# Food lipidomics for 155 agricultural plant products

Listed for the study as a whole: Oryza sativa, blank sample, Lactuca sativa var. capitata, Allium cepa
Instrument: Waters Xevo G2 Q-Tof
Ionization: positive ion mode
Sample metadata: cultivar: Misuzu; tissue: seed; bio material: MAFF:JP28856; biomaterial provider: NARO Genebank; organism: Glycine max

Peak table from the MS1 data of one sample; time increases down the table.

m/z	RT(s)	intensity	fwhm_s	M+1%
288.179	804	8.6e2	11	-
151.100	804	6.9e2	4	-
242.139	804	5.7e2	2	-
229.111	804	6.1e2	6	-
271.195	804	5.8e2	3	-
188.959	804	1.3e3	11	-
229.145	804	1.3e3	5	-
195.139	804	1.2e3	4	-
187.096	804	7.5e2	1	-
257.140	804	6.5e2	6	-
302.196	804	6.3e2	3	-
215.133	804	5.7e2	3	-
201.113	804	9.4e2	5	-
391.282	804	9.0e2	2	-
213.147	804	7.7e2	3	-
318.190	804	7.1e2	3	-
255.124	804	5.6e2	4	-
213.113	805	1.2e3	3	-
288.185	805	9.5e2	4	-
129.106	805	7.1e2	3	-
253.141	805	6.6e2	2	-
279.160	805	6.5e2	6	-
139.113	805	5.8e2	1	-
229.149	805	9.8e2	1	25
119.091	805	9.0e2	5	-
225.112	805	8.5e2	4	-
129.103	805	7.3e2	7	-
225.153	805	6.4e2	3	-
244.157	805	1.0e3	4	-
290.162	805	7.2e2	3	-
188.960	805	1.4e3	5	-
274.163	805	6.5e2	1	-
262.166	806	1.1e3	2	-
141.092	806	9.5e2	8	-
207.142	806	1.1e3	1	-
211.095	806	1.2e3	4	-
153.091	806	8.7e2	4	-
269.136	806	8.6e2	5	-
221.152	806	6.7e2	2	-
231.124	806	6.4e2	2	-
195.130	807	1.1e3	2	-
255.160	807	1.1e3	19	-
267.120	807	8.5e2	4	-
391.287	807	7.2e2	4	-
225.115	807	7.0e2	1	-
145.986	807	6.7e2	4	-
272.151	807	6.6e2	8	-
245.144	807	8.9e2	1	-
251.186	807	8.0e2	9	-
195.123	807	7.9e2	4	-
262.162	808	9.4e2	2	-
285.167	808	6.6e2	2	-
243.125	808	5.7e2	6	-
188.957	808	1.6e3	4	-
209.119	808	1.0e3	8	-
213.147	808	9.6e2	5	-
193.123	808	7.2e2	11	-
256.154	808	5.9e2	3	-
218.140	808	5.8e2	3	-
269.175	808	5.7e2	5	-
181.081	808	1.1e3	2	-
167.107	808	9.8e2	7	-
229.146	809	1.4e3	3	-
318.191	809	7.7e2	3	-
220.154	809	6.2e2	1	-
139.051	809	1.3e3	9	-
260.151	809	1.1e3	7	-
255.156	809	1.1e3	1	-
181.124	809	8.2e2	3	-
267.161	809	7.9e2	3	-
228.198	809	1.1e3	9	-
251.124	809	8.6e2	3	-
244.153	809	7.5e2	2	-
254.150	809	5.8e2	2	-
151.103	809	5.7e2	2	-
190.957	809	1.2e3	2	-
255.124	809	8.9e2	3	-
211.097	809	7.1e2	2	16
253.178	809	5.9e2	5	-
246.173	810	9.2e2	3	-
232.157	810	6.5e2	1	-
201.112	810	1.3e3	5	-
157.086	810	1.1e3	5	-
145.983	810	1.0e3	2	-
262.167	810	7.6e2	3	-
272.146	810	5.7e2	2	-
239.129	810	7.7e2	3	-
185.117	810	7.7e2	3	-
267.145	811	6.3e2	3	-
171.102	811	8.5e2	9	-
182.192	811	6.1e2	4	-
225.153	811	5.6e2	2	-
246.170	811	1.1e3	4	-
239.166	811	8.1e2	3	-
215.128	811	6.9e2	6	-
195.103	811	6.2e2	8	-
244.156	812	1.2e3	2	-
155.109	812	1.2e3	1	-
187.100	812	9.5e2	6	-
279.165	812	6.9e2	3	-
